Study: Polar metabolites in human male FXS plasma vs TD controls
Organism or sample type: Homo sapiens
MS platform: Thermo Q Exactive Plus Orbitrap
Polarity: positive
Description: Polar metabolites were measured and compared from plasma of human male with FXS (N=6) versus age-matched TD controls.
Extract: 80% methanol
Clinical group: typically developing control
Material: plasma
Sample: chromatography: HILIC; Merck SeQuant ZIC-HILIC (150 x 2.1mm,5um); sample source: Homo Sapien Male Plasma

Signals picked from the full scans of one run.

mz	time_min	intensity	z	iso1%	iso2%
261.121	6.20	7.2e4	-	-	-
89.072	6.20	6.3e4	-	-	-
343.168	6.22	3.5e5	-	-	-
182.048	6.22	1.8e5	-	-	-
193.118	6.22	9.5e4	-	-	-
316.175	6.22	9.1e4	-	-	-
91.095	6.22	6.5e4	-	-	-
150.077	6.24	3.9e5	-	-	-
99.092	6.24	2.4e5	-	-	-
128.954	6.24	1.8e5	-	-	-
143.154	6.24	1.4e5	-	-	-
295.128	6.24	1.0e5	-	-	-
183.079	6.24	9.6e4	-	-	-
72.045	6.24	8.3e4	-	-	-
123.040	6.27	5.4e5	-	-	-
146.117	6.27	4.8e5	-	-	-
142.134	6.27	1.3e5	-	-	-
171.076	6.27	7.4e4	-	-	-
227.139	6.27	6.5e4	-	-	-
200.139	6.27	5.9e4	-	-	-
187.108	6.29	2.6e5	-	-	-
162.076	6.29	2.0e5	-	-	-
123.092	6.29	1.9e5	-	-	-
222.112	6.29	1.5e5	-	-	-
190.097	6.29	1.2e5	-	-	-
130.097	6.29	9.9e4	-	-	-
186.149	6.29	6.5e4	-	-	-
167.081	6.31	2.1e5	-	-	-
154.097	6.31	1.9e5	-	-	-
204.086	6.31	1.2e5	-	-	-
239.248	6.31	1.0e5	-	-	-
141.051	6.31	9.2e4	-	-	-
221.092	6.31	8.4e4	-	-	-
147.076	6.31	6.7e4	-	-	-
236.139	6.31	5.5e4	-	-	-
160.097	6.34	4.8e5	-	-	-
176.118	6.34	1.5e5	-	-	-
203.102	6.34	7.2e4	-	-	-
127.050	6.36	3.2e5	-	-	-
178.107	6.36	2.3e5	-	-	-
186.052	6.36	1.8e5	-	-	-
198.123	6.36	1.7e5	-	-	-
159.076	6.36	1.5e5	-	-	-
187.144	6.36	1.0e5	-	-	-
118.073	6.36	1.0e5	-	-	-
218.081	6.36	9.7e4	-	-	-
222.123	6.36	9.1e4	-	-	-
126.091	6.36	6.5e4	-	-	-
257.074	6.39	2.2e5	-	-	-
195.105	6.39	2.1e5	-	-	-
116.107	6.39	1.6e5	-	-	-
210.124	6.39	1.3e5	-	-	-
166.134	6.39	1.1e5	-	-	-
222.108	6.39	1.1e5	-	-	-
758.568	6.39	1.0e5	-	-	-
112.076	6.39	7.2e4	-	-	-
192.074	6.41	4.7e5	-	-	-
142.097	6.41	2.6e5	-	-	-
153.102	6.41	2.1e5	-	-	-
98.097	6.41	2.0e5	-	-	-
181.097	6.41	1.9e5	-	-	-
183.113	6.41	1.8e5	-	-	-
153.066	6.41	1.7e5	-	-	-
238.086	6.41	1.5e5	-	-	-
155.154	6.41	1.5e5	-	-	-
199.108	6.41	1.4e5	-	-	-
168.065	6.41	1.3e5	-	-	-
142.105	6.41	9.7e4	-	-	-
96.068	6.41	8.9e4	-	-	-
496.339	6.41	8.2e4	-	-	-
703.573	6.41	7.8e4	-	-	-
183.160	6.41	7.3e4	-	-	-
211.144	6.41	5.9e4	-	-	-
238.118	6.41	5.7e4	-	-	-
198.087	6.41	4.9e4	-	-	-
76.095	6.43	5.0e5	-	-	-
120.091	6.43	3.6e5	-	-	-
171.090	6.43	2.4e5	-	-	-
304.175	6.43	2.1e5	-	-	-
112.100	6.43	1.5e5	-	-	-
428.275	6.43	1.4e5	-	-	-
122.071	6.43	1.3e5	-	-	-
246.181	6.43	1.1e5	-	-	-
333.168	6.43	1.1e5	-	-	-
118.045	6.43	1.0e5	-	-	-
343.063	6.43	9.0e4	-	-	-
224.139	6.43	8.7e4	-	-	-
212.212	6.43	7.7e4	-	-	-
301.111	6.43	7.6e4	-	-	-
249.144	6.43	7.5e4	-	-	-
220.133	6.43	7.5e4	-	-	-
196.097	6.43	6.9e4	-	-	-
144.927	6.43	6.6e4	-	-	-
177.138	6.43	6.1e4	-	-	-
125.084	6.43	6.0e4	-	-	-
177.113	6.43	5.5e4	-	-	-
196.063	6.46	1.9e5	-	-	-
185.092	6.46	1.6e5	-	-	-
170.085	6.46	1.3e5	-	-	-
336.120	6.46	1.2e5	-	-	-
118.095	6.46	9.5e4	-	-	-
114.128	6.46	9.5e4	-	-	-
313.176	6.46	6.7e4	-	-	-
221.074	6.46	5.0e4	-	-	-
160.133	6.48	5.2e5	-	-	-
118.083	6.48	3.8e5	-	-	-
133.097	6.48	2.1e5	-	-	-
314.138	6.48	1.5e5	-	-	-
221.128	6.48	1.5e5	-	-	-
164.118	6.48	1.3e5	-	-	-
298.161	6.48	1.3e5	-	-	-
234.123	6.48	1.2e5	-	-	-
137.046	6.48	1.2e5	-	-	-
212.084	6.48	1.1e5	-	-	-
137.082	6.48	1.1e5	-	-	-
156.149	6.48	1.1e5	-	-	-
178.097	6.48	9.4e4	-	-	-
118.127	6.48	9.1e4	-	-	-
320.143	6.48	8.7e4	-	-	-
184.073	6.48	8.0e4	-	-	-
189.113	6.48	7.0e4	-	-	-
162.050	6.51	5.0e5	-	-	-
217.154	6.51	4.7e5	-	-	-
144.113	6.51	4.3e5	-	-	-
82.066	6.51	3.3e5	-	-	-
155.081	6.51	3.2e5	-	-	-
147.047	6.51	3.1e5	-	-	-
158.117	6.51	2.0e5	-	-	-
192.113	6.51	1.9e5	-	-	-
131.082	6.51	1.9e5	-	-	-
124.076	6.51	1.8e5	-	-	-
175.144	6.51	1.6e5	-	-	-
197.128	6.51	1.5e5	-	-	-
520.508	6.51	1.3e5	-	-	-
160.108	6.51	1.2e5	-	-	-
278.123	6.51	1.2e5	-	-	-
177.087	6.51	1.1e5	-	-	-
226.107	6.51	1.1e5	-	-	-
73.078	6.51	1.0e5	-	-	-
142.086	6.51	1.0e5	-	-	-
154.086	6.51	9.7e4	-	-	-
145.105	6.51	8.7e4	-	-	-
215.139	6.51	8.3e4	-	-	-
202.108	6.51	8.0e4	-	-	-
142.050	6.51	8.0e4	-	-	-
163.112	6.51	7.8e4	-	-	-
204.113	6.51	7.7e4	-	-	-
177.123	6.51	6.1e4	-	-	-
164.074	6.53	2.0e5	-	-	-
198.079	6.53	1.7e5	-	-	-
225.144	6.53	1.5e5	-	-	-
118.099	6.53	1.2e5	-	-	-
180.088	6.53	9.7e4	-	-	-
114.078	6.53	8.8e4	-	-	-
261.121	6.53	8.3e4	-	-	-
197.092	6.53	7.5e4	-	-	-
147.076	6.53	7.5e4	-	-	-
71.061	6.53	7.1e4	-	-	-
163.144	6.53	6.3e4	-	-	-
128.954	6.55	8.5e4	-	-	-
157.170	6.55	6.8e4	-	-	-
89.071	6.55	6.6e4	-	-	-
316.189	6.58	1.4e5	-	-	-
192.123	6.60	2.1e5	-	-	-
248.233	6.60	1.1e5	-	-	-
255.155	6.62	2.6e5	-	-	-
180.113	6.62	1.3e5	-	-	-
371.121	6.62	8.1e4	-	-	-
156.102	6.65	4.3e5	-	-	-
191.102	6.65	2.9e5	-	-	-
313.018	6.65	1.6e5	-	-	-
269.080	6.65	1.5e5	-	-	-
279.093	6.65	1.4e5	-	-	-
154.053	6.65	1.3e5	-	-	-
163.098	6.65	1.0e5	-	-	-
445.165	6.65	8.4e4	-	-	-
80.050	6.67	3.3e5	-	-	-
297.079	6.67	1.1e5	-	-	-
146.092	6.67	1.0e5	-	-	-
88.095	6.67	1.0e5	-	-	-
82.014	6.67	7.5e4	-	-	-
194.048	6.70	5.7e5	-	-	-
368.166	6.70	4.9e5	1	24	-
384.143	6.70	4.1e5	-	-	-
365.105	6.70	2.8e5	-	-	-
192.576	6.70	2.2e5	-	-	-
79.042	6.70	2.0e5	-	-	-
120.084	6.70	1.9e5	-	-	-
137.059	6.70	1.9e5	-	-	-
179.063	6.70	1.8e5	-	-	-
280.186	6.70	1.4e5	-	-	-
315.017	6.70	1.2e5	-	-	-
264.191	6.70	1.2e5	-	-	-
116.681	6.70	1.1e5	-	-	-
240.588	6.70	1.1e5	-	-	-
252.191	6.70	9.3e4	-	-	-
74.079	6.72	5.2e5	-	-	-
310.107	6.72	4.3e5	-	-	-
98.060	6.72	3.3e5	-	-	-
311.021	6.72	3.1e5	-	-	-
245.149	6.72	2.2e5	-	-	-
390.147	6.72	1.6e5	-	-	-
209.149	6.72	1.2e5	-	-	-
208.108	6.72	9.9e4	-	-	-
434.176	6.72	8.1e4	-	-	-
180.102	6.74	4.9e5	-	-	-
140.068	6.74	3.8e5	-	-	-
194.128	6.74	2.5e5	-	-	-
193.097	6.74	1.9e5	-	-	-
216.123	6.74	1.5e5	-	-	-
115.465	6.74	1.2e5	-	-	-
72.045	6.74	7.8e4	-	-	-
116.054	6.77	4.9e5	-	-	-
283.132	6.77	3.3e5	-	-	-
327.158	6.77	2.8e5	-	-	-
211.105	6.77	2.7e5	-	-	-
95.049	6.77	2.7e5	-	-	-
158.092	6.77	1.8e5	-	-	-
171.075	6.77	1.6e5	-	-	-
230.150	6.77	1.5e5	-	-	-
118.134	6.77	1.3e5	-	-	-
163.086	6.77	1.1e5	-	-	-
97.178	6.77	6.7e4	-	-	-
116.111	6.79	3.7e5	-	-	-
116.060	6.79	3.6e5	-	-	-
219.134	6.79	2.6e5	-	-	-
220.093	6.79	1.3e5	-	-	-
239.160	6.79	1.1e5	-	-	-
188.101	6.81	5.1e5	-	-	-
226.045	6.81	4.3e5	-	-	-
118.065	6.81	2.6e5	-	-	-
268.186	6.81	1.5e5	-	-	-
111.044	6.81	1.4e5	-	-	-
251.054	6.81	1.4e5	-	-	-
96.068	6.81	1.0e5	-	-	-
202.155	6.81	1.0e5	-	-	-
450.154	6.81	9.9e4	-	-	-
302.159	6.84	4.6e5	1	17	-
198.112	6.84	2.7e5	-	-	-
222.112	6.84	1.7e5	-	-	-
252.048	6.84	1.3e5	-	-	-
183.160	6.84	1.2e5	-	-	-
216.084	6.84	8.2e4	-	-	-
250.093	6.86	5.2e5	-	-	-
177.102	6.86	1.8e5	-	-	-
159.076	6.86	1.1e5	-	-	-
132.065	6.86	1.1e5	-	-	-
231.170	6.89	3.4e5	-	-	-
162.076	6.89	3.2e5	-	-	-
121.065	6.89	2.5e5	-	-	-
152.071	6.89	2.4e5	-	-	-
232.040	6.89	2.0e5	-	-	-
316.190	6.89	1.6e5	-	-	-
159.149	6.89	1.5e5	-	-	-
154.097	6.89	1.5e5	-	-	-
246.112	6.89	1.3e5	-	-	-
190.122	6.89	1.1e5	-	-	-
288.155	6.89	1.0e5	-	-	-
178.086	6.89	8.3e4	-	-	-
222.123	6.89	8.1e4	-	-	-
358.218	6.89	7.6e4	-	-	-
234.123	6.89	6.6e4	-	-	-
97.076	6.91	5.6e5	-	-	-
117.102	6.91	5.4e5	-	-	-
85.076	6.91	5.4e5	-	-	-
99.092	6.91	4.9e5	-	-	-
157.061	6.91	4.3e5	-	-	-
73.085	6.91	4.3e5	-	-	-
101.108	6.91	4.2e5	-	-	-
120.102	6.91	4.1e5	-	-	-
208.144	6.91	4.1e5	-	-	-
96.081	6.91	4.0e5	-	-	-
98.072	6.91	4.0e5	-	-	-
193.154	6.91	3.9e5	-	-	-
106.086	6.91	3.7e5	-	-	-
101.071	6.91	3.5e5	-	-	-
416.373	6.91	3.4e5	-	-	-
143.118	6.91	3.3e5	-	-	-
71.061	6.91	3.3e5	-	-	-
161.165	6.91	3.2e5	-	-	-
170.129	6.91	3.0e5	-	-	-
141.138	6.91	2.8e5	-	-	-
156.113	6.91	2.8e5	-	-	-
139.050	6.91	2.7e5	-	-	-
150.112	6.91	2.7e5	-	-	-
184.181	6.91	2.6e5	-	-	-
149.128	6.91	2.6e5	-	-	-
178.133	6.91	2.4e5	-	-	-
165.113	6.91	2.4e5	-	-	-
157.133	6.91	2.4e5	-	-	-
212.118	6.91	2.3e5	-	-	-
185.128	6.91	2.3e5	-	-	-
129.139	6.91	2.3e5	-	-	-
161.128	6.91	2.1e5	-	-	-
141.066	6.91	2.1e5	-	-	-
230.140	6.91	2.1e5	-	-	-
214.099	6.91	2.0e5	-	-	-
133.097	6.91	1.9e5	-	-	-
131.082	6.91	1.9e5	-	-	-
126.091	6.91	1.8e5	-	-	-
126.066	6.91	1.8e5	-	-	-
119.118	6.91	1.8e5	-	-	-
160.181	6.91	1.7e5	-	-	-
168.113	6.91	1.7e5	-	-	-
257.147	6.91	1.6e5	-	-	-
428.275	6.91	1.6e5	-	-	-
128.082	6.91	1.6e5	-	-	-
247.106	6.91	1.5e5	-	-	-
208.133	6.91	1.5e5	-	-	-
200.184	6.91	1.5e5	-	-	-
117.139	6.91	1.5e5	-	-	-
134.117	6.91	1.5e5	-	-	-
156.149	6.91	1.5e5	-	-	-
237.196	6.91	1.4e5	-	-	-
284.196	6.91	1.4e5	-	-	-
169.133	6.91	1.4e5	-	-	-
189.160	6.91	1.3e5	-	-	-
199.108	6.91	1.3e5	-	-	-
137.082	6.91	1.2e5	-	-	-
168.149	6.91	1.1e5	-	-	-
210.112	6.91	1.1e5	-	-	-
206.129	6.91	1.1e5	-	-	-
103.123	6.91	9.9e4	-	-	-
257.258	6.91	7.9e4	-	-	-
128.118	6.93	5.2e5	-	-	-
89.108	6.93	2.4e5	-	-	-
191.186	6.93	2.0e5	-	-	-
184.108	6.93	1.2e5	-	-	-
180.113	6.93	1.1e5	-	-	-
167.118	6.93	8.4e4	-	-	-
142.106	6.93	7.6e4	-	-	-
208.108	6.93	6.4e4	-	-	-
179.154	6.96	4.0e5	-	-	-
290.159	6.96	2.2e5	-	-	-
105.122	6.96	1.5e5	-	-	-
182.165	6.96	1.2e5	-	-	-
191.081	6.96	1.2e5	-	-	-
140.070	6.96	1.1e5	-	-	-
148.087	6.96	1.1e5	-	-	-
197.092	6.96	8.1e4	-	-	-
219.097	6.98	3.0e5	-	-	-
271.077	7.00	1.9e5	-	-	-
128.953	7.00	1.7e5	-	-	-
122.071	7.00	1.0e5	-	-	-
162.045	7.03	5.5e5	-	-	-
200.068	7.03	4.1e5	-	-	-
164.067	7.03	2.9e5	-	-	-
125.038	7.03	1.4e5	-	-	-
130.050	7.03	7.4e4	-	-	-
250.111	7.05	2.2e5	-	-	-
179.117	7.05	1.7e5	-	-	-
294.202	7.05	1.4e5	-	-	-
277.199	7.05	1.3e5	-	-	-
165.102	7.08	2.6e5	-	-	-
300.107	7.08	2.2e5	-	-	-
323.217	7.10	2.0e5	-	-	-
210.196	7.10	1.9e5	-	-	-
161.114	7.10	1.8e5	-	-	-
253.147	7.10	1.5e5	-	-	-
206.102	7.10	1.5e5	-	-	-
153.066	7.10	1.4e5	-	-	-
212.999	7.12	4.8e5	-	-	-
119.084	7.12	1.2e5	-	-	-
101.060	7.12	9.3e4	-	-	-
85.029	7.15	3.1e5	-	-	-
224.113	7.15	2.1e5	-	-	-
173.092	7.17	3.3e5	-	-	-
147.022	7.17	2.5e5	-	-	-
87.044	7.17	2.4e5	-	-	-
279.191	7.17	1.8e5	-	-	-
222.112	7.17	1.7e5	-	-	-
381.027	7.17	1.4e5	-	-	-
403.009	7.17	1.0e5	-	-	-
162.151	7.19	1.9e5	-	-	-
416.037	7.19	1.5e5	-	-	-
151.097	7.22	1.7e5	-	-	-
132.121	7.22	1.3e5	-	-	-
99.056	7.22	1.3e5	-	-	-
141.051	7.22	6.8e4	-	-	-
169.035	7.24	3.7e5	-	-	-
247.128	7.24	2.2e5	-	-	-
284.196	7.24	2.2e5	-	-	-
105.074	7.24	2.0e5	-	-	-
140.082	7.24	1.3e5	-	-	-
112.076	7.26	1.6e5	-	-	-
118.065	7.26	1.1e5	-	-	-
148.116	7.26	6.9e4	-	-	-
122.096	7.26	6.6e4	-	-	-
316.190	7.29	1.0e5	-	-	-
146.129	7.29	1.0e5	-	-	-
428.275	7.31	2.0e5	-	-	-
187.144	7.31	1.0e5	-	-	-
184.144	7.31	8.6e4	-	-	-
244.129	7.31	8.4e4	-	-	-
220.133	7.31	7.2e4	-	-	-
124.041	7.31	6.6e4	-	-	-
212.212	7.31	6.2e4	-	-	-
339.373	7.31	6.0e4	-	-	-
122.071	7.34	1.4e5	-	-	-
301.139	7.34	1.4e5	-	-	-
